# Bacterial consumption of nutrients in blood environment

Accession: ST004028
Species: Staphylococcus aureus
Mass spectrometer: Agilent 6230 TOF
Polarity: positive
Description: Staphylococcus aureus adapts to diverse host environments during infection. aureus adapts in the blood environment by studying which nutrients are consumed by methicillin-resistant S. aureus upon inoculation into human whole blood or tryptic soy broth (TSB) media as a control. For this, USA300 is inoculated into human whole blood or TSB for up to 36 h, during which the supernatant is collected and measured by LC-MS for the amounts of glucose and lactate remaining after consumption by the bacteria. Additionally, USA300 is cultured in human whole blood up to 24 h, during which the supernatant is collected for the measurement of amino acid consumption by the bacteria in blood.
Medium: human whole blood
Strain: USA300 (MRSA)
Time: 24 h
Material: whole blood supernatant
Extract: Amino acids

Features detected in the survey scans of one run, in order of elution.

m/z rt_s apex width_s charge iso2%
123.015 910 1.6e4 8 - -
127.050 911 2.7e4 12 - -
293.144 912 2.0e4 54 - -
175.026 912 1.1e4 47 - -
351.178 913 7.2e3 23 - -
279.150 914 1.3e4 12 - -
236.098 914 9.8e3 8 - -
254.114 914 7.3e3 14 - -
383.152 915 2.1e4 80 - -
273.093 915 7.1e3 12 - -
291.107 915 6.6e3 10 - -
295.154 916 2.8e4 155 - -
235.125 916 1.4e4 8 - -
263.091 916 1.3e4 11 - -
189.057 916 8.7e3 15 - -
490.226 916 6.3e3 127 - -
295.207 917 1.7e4 33 - -
191.062 917 7.4e3 26 - -
280.170 917 7.4e3 6 - -
277.147 919 8.9e3 8 - -
228.198 920 7.7e3 136 - -
291.111 920 6.6e3 11 - -
189.062 921 7.8e3 18 - -
179.542 921 6.6e3 12 - -
262.096 922 9.6e3 21 - -
236.091 922 8.6e3 12 - -
327.139 922 8.3e3 7 - -
178.125 923 2.9e4 164 - -
351.185 923 7.9e3 21 - -
254.110 923 7.8e3 8 - -
189.059 924 8.5e3 58 - -
127.050 925 2.5e4 8 - -
271.107 925 1.5e4 21 - -
297.152 925 7.8e3 31 - -
104.060 925 6.6e3 24 - -
293.151 926 1.7e4 15 - -
172.088 926 7.6e3 20 - -
251.123 927 1.8e4 13 - -
249.105 927 1.2e4 26 - -
296.161 927 6.7e3 16 - -
171.090 928 1.3e4 12 - -
235.123 928 1.3e4 8 - -
170.079 928 9.9e3 10 - -
113.045 929 6.6e3 15 - -
399.248 930 7.8e3 50 - -
381.215 930 7.5e3 126 - -
339.209 930 7.1e3 7 - -
272.092 931 7.3e3 56 - -
273.084 931 6.3e3 11 - -
327.071 932 9.0e3 8 - -
142.082 932 7.6e3 12 - -
307.133 932 7.1e3 10 - -
56.974 933 9.0e3 26 - -
182.108 934 2.4e4 17 - -
76.036 934 1.4e4 24 - -
313.997 934 7.5e3 7 - -
291.106 934 7.0e3 5 - -
144.115 935 1.2e4 9 - -
285.099 935 1.0e4 10 - -
192.100 935 7.6e3 11 - -
254.105 935 6.7e3 5 - -
213.104 936 1.1e4 126 - -
237.105 937 1.9e4 50 - -
132.098 937 1.7e4 11 - -
171.088 937 1.2e4 6 - -
115.080 937 1.0e4 20 - -
327.076 937 9.0e3 14 - -
307.127 937 8.0e3 7 - -
191.059 937 6.6e3 18 - -
127.069 938 3.0e4 95 - -
112.554 939 1.3e4 120 - -
175.030 939 1.1e4 7 - -
176.042 939 9.2e3 148 - -
216.075 939 8.7e3 12 - -
323.183 939 6.3e3 17 - -
249.098 940 1.0e4 7 - -
56.975 940 9.7e3 84 - -
199.027 941 2.6e4 11 - -
142.075 941 8.8e3 20 - -
380.341 941 6.9e3 161 - -
217.045 942 1.8e4 119 - -
205.055 942 1.4e4 34 - -
192.097 942 7.9e3 23 - -
104.059 942 7.2e3 61 - -
311.144 942 7.0e3 14 - -
272.967 942 6.9e3 88 - -
315.028 943 1.0e4 17 - -
272.089 943 9.6e3 28 - -
172.086 943 8.3e3 27 - -
302.130 943 7.7e3 222 - -
276.997 943 7.4e3 8 - -
147.004 943 7.1e3 10 - -
61.008 944 3.5e4 10 - -
313.995 944 1.1e4 66 - -
192.059 944 1.1e4 44 - -
222.104 944 9.7e3 16 - -
339.209 944 6.5e3 109 - -
127.031 945 3.4e4 95 - -
228.100 945 2.5e4 77 - -
203.060 945 1.8e4 61 - -
378.952 945 1.4e4 626 - -
305.116 945 1.1e4 11 - -
222.110 945 1.0e4 40 - -
293.042 945 7.3e3 34 - -
389.037 945 6.5e3 21 - -
262.094 946 1.3e4 23 - -
232.105 946 1.3e4 37 - -
327.077 946 1.1e4 14 - -
219.057 946 8.0e3 152 - -
113.049 946 7.5e3 132 - -
134.085 947 1.9e4 198 - -
271.099 947 1.5e4 16 - -
248.086 947 1.4e4 16 - -
362.980 947 7.8e3 67 - -
345.015 947 7.7e3 44 - -
204.034 947 6.4e3 15 - -
199.021 948 2.7e4 7 - -
271.094 948 1.4e4 14 - -
200.028 948 1.2e4 6 - -
170.075 948 1.2e4 16 - -
149.579 948 1.1e4 102 - -
291.097 948 1.0e4 14 - -
302.969 948 9.7e3 37 - -
179.541 948 8.6e3 87 - -
62.490 948 7.4e3 117 - -
293.108 949 1.8e4 153 - -
235.083 949 1.2e4 13 - -
250.107 949 1.0e4 85 - -
182.070 950 1.6e4 8 - -
196.092 950 1.5e4 10 - -
76.035 950 1.5e4 21 - -
285.092 951 1.0e4 19 - -
246.063 952 2.0e4 334 - -
229.116 952 2.0e4 272 - -
319.138 952 8.2e3 31 - -
223.092 953 1.3e4 23 - -
200.006 954 1.5e4 10 - -
92.531 954 6.5e3 58 - -
241.101 955 3.6e4 24 - -
123.015 956 1.8e4 6 - -
262.086 956 1.0e4 13 - -
142.072 956 8.8e3 19 - -
276.082 956 8.0e3 31 - -
280.166 956 6.4e3 13 - -
236.087 957 8.2e3 21 - -
115.552 957 6.3e3 63 - -
279.092 958 1.2e4 25 - -
175.030 958 9.5e3 18 - -
200.050 959 1.1e4 7 - -
112.552 959 9.6e3 7 - -
232.101 959 8.7e3 12 - -
182.103 960 2.2e4 20 - -
307.121 960 1.2e4 82 - -
188.061 960 1.2e4 7 - -
287.084 960 9.0e3 19 - -
294.019 960 7.8e3 22 - -
305.112 961 1.3e4 64 - -
273.070 961 9.4e3 9 - -
271.097 962 1.6e4 8 - -
285.097 962 9.5e3 19 - -
399.248 964 7.8e3 47 - -
192.101 965 7.3e3 13 - -
223.097 966 1.3e4 11 - -
221.067 966 1.2e4 27 - -
199.128 966 7.2e3 15 - -
271.103 967 1.7e4 7 - -
223.093 968 1.1e4 17 - -
322.185 969 1.6e4 26 - -
270.110 969 1.3e4 149 - -
219.135 969 6.3e3 10 - -
200.047 970 1.1e4 13 - -
271.106 971 1.8e4 7 - -
221.117 972 2.4e4 32 - -
327.075 972 1.0e4 23 - -
178.123 973 8.7e3 28 - -
159.009 974 2.1e4 88 - -
215.108 974 1.5e4 36 - -
203.096 974 8.2e3 10 - -
321.029 974 7.6e3 43 - -
252.993 974 7.4e3 14 - -
232.106 975 1.0e4 25 - -
113.048 975 8.4e3 52 - -
199.076 975 7.8e3 8 - -
352.958 975 6.7e3 72 - -
159.078 975 6.6e3 6 - -
241.096 976 3.2e4 6 - -
222.108 976 1.1e4 25 - -
192.057 976 8.7e3 7 - -
263.182 976 6.8e3 47 - -
251.111 977 8.6e3 25 - -
175.035 977 7.5e3 7 - -
302.972 978 8.5e3 63 - -
272.092 979 8.7e3 6 - -
315.024 979 8.7e3 35 - -
165.008 979 6.3e3 11 - -
204.024 980 6.9e3 7 - -
171.077 981 1.0e4 28 - -
235.083 981 9.8e3 7 - -
276.086 981 7.8e3 7 - -
277.101 981 7.0e3 8 - -
315.031 982 7.9e3 8 - -
189.063 982 6.5e3 17 - -
172.084 984 8.8e3 29 - -
146.576 984 7.1e3 11 - -
294.018 985 7.2e3 23 - -
262.088 986 1.1e4 16 - -
272.094 986 9.2e3 9 - -
84.995 987 1.2e4 11 - -
279.090 987 1.1e4 31 - -
319.137 987 8.2e3 40 - -
277.097 987 7.9e3 39 - -
249.088 988 8.9e3 28 - -
142.073 988 7.6e3 14 - -
175.029 988 7.5e3 9 - -
399.244 988 6.4e3 10 - -
215.111 989 1.5e4 6 - -
254.104 989 6.5e3 7 - -
134.085 991 1.9e4 16 - -
200.048 991 1.2e4 23 - -
175.033 991 8.1e3 9 - -
219.132 991 6.4e3 11 - -
223.094 992 1.4e4 11 - -
171.079 992 9.5e3 12 - -
216.076 992 7.8e3 34 - -
192.101 992 6.6e3 26 - -
56.971 994 7.9e3 11 - -
252.126 994 7.6e3 6 - -
159.077 994 6.7e3 13 - -
104.102 995 1.4e4 19 - -
235.081 995 9.3e3 19 - -
322.238 995 7.3e3 8 - -
204.027 995 7.2e3 26 - -
203.062 996 1.7e4 53 - -
189.061 996 7.1e3 32 - -
251.109 997 9.7e3 7 - -
272.098 997 9.4e3 55 - -
212.097 997 6.7e3 38 - -
276.215 997 6.4e3 19 - -
76.038 999 1.6e4 72 - -
178.125 999 8.0e3 12 - -
221.112 1000 2.1e4 7 - -
172.086 1000 8.5e3 6 - -
321.026 1000 7.5e3 67 - -
311.146 1000 7.5e3 13 - -
165.005 1000 6.6e3 16 - -
232.104 1001 9.3e3 5 - -
337.055 1002 1.1e4 78 - -
175.033 1004 8.4e3 11 - -
399.247 1004 7.4e3 24 - -
228.099 1005 2.4e4 63 - -
221.067 1005 1.1e4 35 - -
249.092 1005 9.3e3 7 - -
92.531 1005 7.5e3 389 - -
268.123 1005 6.4e3 61 - -
285.106 1006 1.1e4 15 - -
178.121 1006 8.4e3 9 - -
179.539 1007 7.6e3 26 - -
134.085 1008 1.9e4 24 - -
287.091 1008 1.6e4 55 - -
142.070 1008 9.7e3 50 - -
276.084 1009 8.8e3 38 - -
221.117 1010 2.3e4 35 - -
248.084 1010 1.2e4 52 - -
362.980 1010 7.0e3 11 - -
200.050 1011 1.1e4 9 - -
199.126 1011 8.1e3 31 - -
192.058 1012 8.4e3 33 - -
218.149 1012 7.2e3 33 - -
115.553 1012 6.5e3 15 - -
171.080 1013 1.0e4 22 - -
315.029 1013 8.6e3 11 - -
232.108 1014 1.1e4 12 - -
223.097 1016 1.4e4 28 - -
249.094 1016 9.7e3 8 - -
319.138 1016 7.8e3 32 - -
294.014 1016 7.1e3 15 - -
178.123 1017 9.0e3 24 - -
199.083 1017 8.6e3 8 - -
199.129 1017 8.5e3 6 - -
266.100 1017 6.5e3 6 - -
285.105 1018 1.2e4 13 - -
215.111 1019 1.7e4 24 - -
223.099 1019 1.5e4 18 - -
311.148 1019 7.7e3 12 - -
149.580 1020 1.2e4 108 - -
413.226 1020 7.6e3 151 - -
219.139 1020 6.3e3 21 - -
232.103 1021 1.0e4 7 - -
322.185 1022 1.7e4 52 - -
251.111 1022 1.2e4 26 - -
204.027 1024 7.1e3 8 - -
254.108 1024 7.0e3 20 - -
182.991 1025 1.8e4 438 - -
352.956 1025 7.3e3 24 - -
241.093 1026 3.3e4 126 - -
191.062 1026 7.9e3 17 - -
170.077 1027 1.3e4 79 - -
200.050 1027 1.2e4 21 - -
307.118 1027 1.0e4 7 - -
232.108 1027 1.0e4 8 - -
113.048 1027 7.8e3 10 - -
316.977 1027 7.4e3 79 - -
104.105 1028 1.4e4 85 - -
233.074 1028 1.4e4 45 - -
149.120 1029 2.5e4 218 - -
144.116 1029 1.4e4 10 - -
76.036 1030 1.6e4 33 - -
212.102 1031 6.9e3 23 - -
189.062 1033 7.1e3 23 - -
191.066 1034 1.1e4 25 - -
285.105 1034 1.1e4 8 - -
56.975 1034 9.1e3 44 - -
399.247 1034 8.1e3 24 - -
309.135 1034 7.3e3 30 - -
295.210 1036 1.4e4 12 - -
249.095 1036 1.2e4 12 - -
142.073 1036 8.3e3 13 - -
175.028 1036 8.2e3 29 - -
266.109 1036 7.0e3 6 - -
268.124 1036 6.9e3 29 - -
182.106 1037 2.4e4 77 - -
144.119 1037 1.6e4 132 - -
270.111 1037 1.3e4 59 - -
313.998 1039 9.6e3 33 - -
315.025 1039 8.5e3 26 - -
224.103 1039 6.9e3 8 - -
127.031 1040 3.3e4 47 - -
228.098 1040 2.3e4 35 - -
232.104 1040 1.3e4 15 - -
248.080 1040 1.2e4 20 - -
262.091 1040 1.1e4 42 - -
84.995 1040 1.0e4 11 - -
178.125 1040 8.0e3 29 - -
266.104 1040 6.3e3 8 - -
154.071 1042 7.9e3 90 - -
159.078 1042 7.2e3 22 - -
176.042 1042 7.0e3 21 - -
236.114 1043 7.5e3 13 - -
276.089 1043 7.4e3 11 - -
273.082 1044 8.9e3 14 - -
315.031 1044 8.8e3 8 - -
309.133 1045 7.9e3 8 - -
224.014 1047 1.7e4 373 - -
142.070 1048 9.3e3 16 - -
219.139 1048 7.5e3 9 - -
133.559 1048 6.9e3 198 - -
212.106 1048 6.7e3 8 - -
170.078 1049 1.3e4 65 - -
249.098 1049 1.2e4 23 - -
199.013 1050 2.3e4 7 - -
159.007 1050 1.8e4 12 - -
248.085 1050 1.2e4 16 - -
221.115 1051 2.2e4 15 - -
313.993 1051 8.2e3 10 - -
216.085 1051 7.8e3 22 - -
241.088 1052 2.9e4 9 - -
262.086 1052 1.2e4 31 - -
84.995 1052 1.1e4 6 - -
273.078 1052 8.4e3 6 - -
192.079 1053 9.3e3 12 - -
175.030 1053 7.2e3 30 - -
272.967 1053 6.8e3 91 - -
311.147 1054 9.7e3 14 - -
277.104 1054 8.5e3 18 - -
219.057 1054 7.8e3 29 - -
234.106 1054 7.1e3 9 - -
276.089 1055 7.6e3 9 - -
150.572 1055 7.3e3 201 - -
204.027 1055 7.0e3 21 - -
159.006 1056 1.7e4 9 - -
295.209 1056 1.6e4 9 - -
280.165 1056 7.7e3 15 - -
352.956 1056 6.4e3 22 - -
112.554 1057 1.2e4 60 - -
313.999 1057 9.3e3 41 - -
142.068 1057 9.3e3 9 - -
399.246 1057 8.0e3 8 - -
276.085 1057 7.4e3 18 - -
76.039 1058 1.5e4 13 - -
232.106 1058 1.4e4 54 - -
322.185 1059 1.7e4 28 - -
362.978 1060 6.8e3 83 - -
132.084 1061 2.8e4 9 - -
200.006 1061 1.8e4 214 - -
213.108 1061 1.5e4 24 - -
285.113 1061 1.3e4 9 - -
279.095 1061 1.2e4 50 - -
127.046 1062 2.8e4 19 - -
251.117 1062 2.1e4 41 - -
205.055 1062 1.2e4 8 - -
178.127 1062 7.7e3 10 - -
256.110 1062 6.6e3 7 - -
199.082 1063 9.3e3 43 - -
315.025 1063 8.7e3 23 - -
76.038 1064 1.5e4 47 - -
254.107 1064 7.2e3 13 - -
294.016 1064 7.0e3 34 - -
204.031 1064 6.5e3 9 - -
159.011 1065 1.8e4 12 - -
322.189 1065 1.6e4 8 - -
